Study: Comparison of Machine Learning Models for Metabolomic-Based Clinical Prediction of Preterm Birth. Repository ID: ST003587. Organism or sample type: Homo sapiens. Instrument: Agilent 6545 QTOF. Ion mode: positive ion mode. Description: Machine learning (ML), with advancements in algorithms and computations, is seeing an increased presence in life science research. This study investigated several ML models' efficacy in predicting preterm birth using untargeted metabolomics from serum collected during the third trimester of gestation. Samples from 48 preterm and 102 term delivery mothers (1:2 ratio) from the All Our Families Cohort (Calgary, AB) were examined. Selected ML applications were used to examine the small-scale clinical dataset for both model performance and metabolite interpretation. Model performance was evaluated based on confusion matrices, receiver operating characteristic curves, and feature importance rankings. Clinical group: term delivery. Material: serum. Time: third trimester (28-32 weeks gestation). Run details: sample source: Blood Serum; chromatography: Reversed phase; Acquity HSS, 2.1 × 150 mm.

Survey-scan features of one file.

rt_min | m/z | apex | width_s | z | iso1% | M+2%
8.60 | 207.135 | 1.1e3 | 5 | - | - | -
8.61 | 315.155 | 1.1e3 | 5 | - | - | -
8.61 | 491.298 | 8.3e2 | 14 | 2 | 51 | -
8.62 | 308.125 | 4.3e3 | 4 | 1 | 18 | -
8.62 | 469.286 | 1.0e3 | 12 | - | - | -
8.63 | 286.143 | 2.6e3 | 4 | 1 | 23 | -
8.63 | 195.583 | 1.9e3 | 4 | 2 | 30 | -
8.63 | 395.202 | 1.6e3 | 4 | 1 | 21 | -
8.63 | 277.140 | 1.1e3 | 10 | - | - | -
8.63 | 355.148 | 8.5e2 | 4 | - | - | -
8.63 | 305.171 | 1.3e3 | 9 | 1 | 23 | -
8.64 | 447.273 | 1.4e3 | 14 | - | - | -
8.64 | 571.354 | 9.8e2 | 11 | - | - | -
8.65 | 252.122 | 1.3e3 | 4 | 1 | 22 | -
8.65 | 332.315 | 1.3e3 | 4 | - | - | -
8.65 | 327.007 | 1.1e3 | 5 | - | - | -
8.65 | 272.293 | 1.1e3 | 5 | - | - | -
8.65 | 329.004 | 1.0e3 | 5 | - | - | -
8.65 | 379.207 | 9.4e2 | 3 | - | - | -
8.66 | 348.988 | 3.5e3 | 4 | 1 | 10 | 91
8.66 | 317.135 | 3.1e3 | 3 | 1 | 16 | -
8.66 | 289.176 | 1.8e3 | 4 | 1 | 21 | -
8.66 | 261.145 | 1.2e3 | 4 | - | - | -
8.66 | 135.080 | 1.2e3 | 4 | - | - | -
8.66 | 523.301 | 1.0e3 | 2 | - | - | -
8.66 | 98.984 | 9.7e2 | 5 | - | - | -
8.66 | 119.086 | 8.7e2 | 4 | - | - | -
8.67 | 251.163 | 3.2e3 | 4 | 1 | 17 | -
8.67 | 239.124 | 2.4e3 | 3 | - | - | -
8.67 | 373.254 | 1.8e3 | 6 | 1 | 24 | -
8.67 | 417.223 | 1.7e3 | 4 | 1 | 21 | -
8.67 | 165.572 | 9.8e2 | 3 | - | - | -
8.67 | 352.983 | 9.2e2 | 4 | - | - | -
8.67 | 212.201 | 7.8e2 | 3 | - | - | -
8.67 | 407.202 | 1.9e3 | 5 | 1 | 21 | -
8.68 | 269.171 | 3.6e3 | 3 | - | - | -
8.69 | 339.213 | 1.1e3 | 3 | - | - | -
8.69 | 185.092 | 7.0e2 | 4 | - | - | -
8.70 | 425.260 | 1.7e3 | 13 | 2 | 44 | -
8.70 | 241.074 | 1.4e3 | 4 | - | - | -
8.70 | 255.194 | 8.0e2 | 5 | - | - | -
8.70 | 396.159 | 7.3e2 | 4 | - | - | -
8.70 | 125.096 | 7.1e2 | 4 | - | - | -
8.70 | 164.077 | 3.7e3 | 4 | 2 | 16 | -
8.70 | 271.189 | 3.2e3 | 4 | 1 | 17 | -
8.70 | 345.202 | 2.4e3 | 5 | 1 | 20 | -
8.70 | 373.152 | 1.4e3 | 4 | - | - | -
8.70 | 327.155 | 1.1e3 | 4 | - | - | -
8.70 | 185.116 | 8.6e2 | 4 | - | - | -
8.71 | 257.174 | 5.3e3 | 4 | 1 | 12 | -
8.71 | 316.187 | 3.6e3 | 6 | - | - | -
8.71 | 184.591 | 3.4e3 | 4 | - | - | -
8.71 | 468.217 | 9.2e2 | 3 | - | - | -
8.72 | 517.275 | 9.3e2 | 4 | - | - | -
8.72 | 445.208 | 1.3e3 | 4 | 1 | 26 | -
8.72 | 399.212 | 8.5e2 | 4 | - | - | -
8.72 | 451.226 | 7.1e2 | 4 | - | - | -
8.73 | 330.299 | 2.4e3 | 4 | 1 | 21 | -
8.73 | 220.619 | 8.9e2 | 4 | 2 | 40 | -
8.73 | 414.168 | 7.2e2 | 4 | - | - | -
8.73 | 462.199 | 7.0e2 | 4 | - | - | -
8.73 | 317.190 | 8.2e2 | 6 | - | - | -
8.74 | 265.140 | 2.6e3 | 4 | 1 | 12 | -
8.74 | 403.247 | 2.1e3 | 13 | - | - | -
8.75 | 235.166 | 1.9e3 | 6 | 1 | 17 | -
8.75 | 195.582 | 9.6e2 | 5 | - | - | -
8.75 | 527.328 | 8.2e2 | 12 | 2 | 69 | -
8.75 | 363.176 | 1.6e3 | 4 | 1 | 21 | -
8.77 | 379.170 | 1.0e3 | 9 | - | - | -
8.78 | 381.234 | 1.9e3 | 13 | 2 | 39 | -
8.78 | 237.145 | 9.4e2 | 5 | - | - | -
8.78 | 403.748 | 8.0e2 | 13 | - | - | -
8.78 | 739.479 | 1.1e3 | 12 | - | - | -
8.78 | 505.316 | 8.9e2 | 9 | - | - | -
8.80 | 323.181 | 8.5e2 | 8 | - | - | -
8.80 | 195.137 | 7.3e2 | 6 | - | - | -
8.81 | 369.225 | 3.3e3 | 4 | 1 | 20 | -
8.81 | 407.181 | 1.0e3 | 4 | - | - | -
8.81 | 398.240 | 2.3e3 | 3 | 1 | 25 | -
8.81 | 224.603 | 1.5e3 | 4 | 2 | 29 | -
8.81 | 468.306 | 1.3e3 | 4 | 1 | 28 | -
8.81 | 295.152 | 8.9e2 | 4 | - | - | -
8.81 | 313.164 | 7.7e2 | 3 | - | - | -
8.81 | 759.427 | 7.0e2 | 3 | 1 | 56 | -
8.82 | 386.252 | 1.2e3 | 4 | 1 | 28 | -
8.82 | 351.214 | 1.2e3 | 4 | - | - | -
8.83 | 431.261 | 1.0e3 | 4 | - | - | -
8.83 | 453.244 | 3.3e3 | 3 | 1 | 18 | -
8.83 | 163.585 | 3.0e3 | 4 | 2 | 15 | -
8.83 | 279.156 | 1.9e3 | 10 | - | - | -
8.83 | 283.129 | 1.7e3 | 4 | - | - | -
8.83 | 331.141 | 1.2e3 | 4 | - | - | -
8.84 | 412.319 | 3.2e3 | 5 | 1 | 26 | -
8.84 | 695.453 | 2.3e3 | 12 | 1 | 33 | -
8.84 | 777.393 | 2.3e3 | 3 | 1 | 35 | -
8.84 | 269.171 | 1.0e3 | 4 | - | - | -
8.84 | 143.072 | 9.8e2 | 3 | - | - | -
8.85 | 172.169 | 2.2e3 | 4 | - | - | -
8.85 | 335.145 | 1.3e3 | 12 | - | - | -
8.85 | 795.359 | 9.6e2 | 3 | - | - | -
8.85 | 823.376 | 8.2e2 | 3 | 1 | 36 | -
8.85 | 404.218 | 7.7e2 | 3 | - | - | -
8.86 | 339.213 | 5.9e3 | 4 | 1 | 15 | -
8.86 | 233.587 | 2.7e3 | 4 | 2 | 20 | -
8.86 | 181.076 | 9.0e2 | 4 | - | - | -
8.86 | 432.251 | 7.4e2 | 4 | - | - | -
8.86 | 160.562 | 2.2e3 | 4 | 2 | 17 | -
8.86 | 254.100 | 1.3e3 | 3 | 2 | 30 | -
8.86 | 234.148 | 8.0e2 | 3 | - | - | -
8.88 | 651.427 | 3.8e3 | 11 | 1 | 26 | -
8.88 | 564.346 | 7.9e2 | 11 | 2 | 61 | -
8.91 | 319.187 | 2.7e3 | 11 | - | - | -
8.92 | 247.166 | 2.7e3 | 5 | 1 | 16 | -
8.92 | 305.171 | 1.0e3 | 4 | - | - | -
8.92 | 363.213 | 7.2e2 | 5 | - | - | -
8.92 | 294.206 | 7.1e2 | 4 | - | - | -
8.93 | 359.218 | 1.8e3 | 4 | 1 | 29 | -
8.93 | 267.156 | 1.4e3 | 4 | - | - | -
8.93 | 251.197 | 1.2e3 | 5 | - | - | -
8.93 | 351.176 | 7.8e2 | 6 | - | - | -
8.94 | 607.401 | 5.1e3 | 11 | 1 | 26 | 6
8.94 | 285.106 | 4.0e3 | 2 | 1 | 13 | -
8.94 | 501.176 | 7.9e2 | 3 | - | - | -
8.94 | 289.137 | 2.7e3 | 3 | 1 | 16 | -
8.94 | 299.080 | 2.7e3 | 5 | 1 | 13 | -
8.94 | 278.208 | 2.1e3 | 6 | 1 | 18 | -
8.94 | 271.086 | 2.1e3 | 4 | - | - | -
8.94 | 317.171 | 1.2e3 | 6 | - | - | -
8.94 | 380.254 | 1.2e3 | 6 | 1 | 30 | -
8.94 | 483.254 | 1.0e3 | 4 | - | - | -
8.94 | 257.116 | 9.0e2 | 2 | - | - | -
8.94 | 247.129 | 7.7e2 | 4 | - | - | -
8.94 | 591.309 | 7.2e2 | 3 | - | - | -
8.95 | 411.204 | 5.7e3 | 3 | 1 | 19 | -
8.95 | 226.951 | 5.0e3 | 2 | - | - | -
8.95 | 90.976 | 2.7e3 | 2 | - | - | -
8.95 | 238.110 | 2.5e3 | 4 | - | - | -
8.95 | 197.084 | 2.1e3 | 4 | - | - | -
8.95 | 203.102 | 1.5e3 | 3 | - | - | -
8.95 | 243.090 | 1.0e3 | 3 | - | - | -
8.95 | 243.941 | 8.8e2 | 3 | - | - | -
8.95 | 265.140 | 8.7e2 | 4 | - | - | -
8.95 | 242.180 | 7.9e2 | 5 | - | - | -
8.95 | 220.934 | 7.1e2 | 3 | - | - | -
8.95 | 353.132 | 2.0e3 | 2 | 1 | 22 | -
8.95 | 297.109 | 1.8e3 | 4 | 1 | 20 | 43
8.95 | 327.192 | 1.7e3 | 7 | 1 | 21 | -
8.95 | 244.128 | 1.7e3 | 4 | - | - | -
8.95 | 107.966 | 1.5e3 | 7 | - | - | -
8.95 | 288.921 | 9.7e2 | 2 | - | - | -
8.95 | 396.240 | 9.2e2 | 3 | - | - | -
8.95 | 284.115 | 8.7e2 | 4 | - | - | -
8.96 | 331.150 | 4.5e3 | 3 | 1 | 17 | -
8.96 | 602.444 | 7.8e2 | 11 | - | - | -
8.96 | 447.195 | 3.2e3 | 2 | 1 | 20 | -
8.96 | 519.252 | 1.7e3 | 3 | - | - | -
8.96 | 357.202 | 1.6e3 | 4 | 1 | 23 | -
8.96 | 353.192 | 1.4e3 | 5 | 1 | 25 | -
8.96 | 520.320 | 1.4e3 | 13 | 2 | 53 | -
8.96 | 341.132 | 9.5e2 | 3 | - | - | -
8.96 | 341.156 | 9.3e2 | 6 | - | - | -
8.96 | 249.182 | 8.1e2 | 6 | - | - | -
8.97 | 319.150 | 1.5e3 | 3 | 1 | 21 | -
8.97 | 465.244 | 1.0e3 | 4 | - | - | -
8.97 | 297.145 | 5.0e3 | 3 | 1 | 14 | -
8.97 | 191.179 | 2.0e3 | 4 | - | - | -
8.97 | 420.257 | 1.5e3 | 3 | 1 | 23 | -
8.97 | 505.179 | 7.6e2 | 3 | - | - | -
8.97 | 257.119 | 7.2e2 | 3 | - | - | -
8.98 | 209.189 | 5.0e3 | 4 | 1 | 16 | -
8.98 | 135.116 | 8.9e2 | 4 | - | - | -
8.99 | 465.207 | 9.8e2 | 6 | - | - | -
8.99 | 235.166 | 1.9e3 | 7 | 1 | 17 | -
8.99 | 281.137 | 1.1e3 | 4 | - | - | -
8.99 | 274.179 | 8.4e2 | 4 | - | - | -
8.99 | 91.054 | 7.7e2 | 4 | - | - | -
9.00 | 498.307 | 2.2e3 | 12 | - | - | -
9.00 | 135.080 | 1.2e3 | 3 | - | - | -
9.00 | 119.085 | 3.3e3 | 4 | 1 | 11 | -
9.00 | 227.082 | 3.1e3 | 4 | 2 | 33 | -
9.00 | 846.440 | 1.7e3 | 3 | 1 | 43 | -
9.00 | 867.368 | 7.7e2 | 3 | 1 | 50 | -
9.01 | 234.148 | 5.6e3 | 4 | - | - | -
9.01 | 490.289 | 4.8e3 | 4 | 1 | 19 | -
9.01 | 188.143 | 1.0e3 | 4 | - | - | -
9.01 | 253.631 | 2.9e3 | 4 | 2 | 26 | -
9.01 | 285.203 | 1.5e3 | 4 | - | - | -
9.01 | 247.596 | 1.0e3 | 4 | 2 | 35 | -
9.01 | 363.176 | 8.4e2 | 11 | - | - | -
9.02 | 469.239 | 1.0e3 | 3 | - | - | -
9.02 | 564.378 | 1.8e3 | 9 | - | - | -
9.02 | 498.809 | 1.1e3 | 13 | - | - | -
9.03 | 295.188 | 9.6e2 | 10 | - | - | -
9.04 | 558.419 | 7.4e2 | 10 | - | - | -
9.04 | 569.328 | 3.4e3 | 3 | 1 | 28 | -
9.04 | 293.151 | 8.6e2 | 4 | - | - | -
9.04 | 529.335 | 7.0e2 | 4 | - | - | -
9.05 | 369.226 | 4.6e3 | 4 | 1 | 19 | -
9.05 | 186.185 | 4.2e3 | 4 | 1 | 13 | -
9.05 | 393.220 | 3.1e3 | 6 | 1 | 15 | -
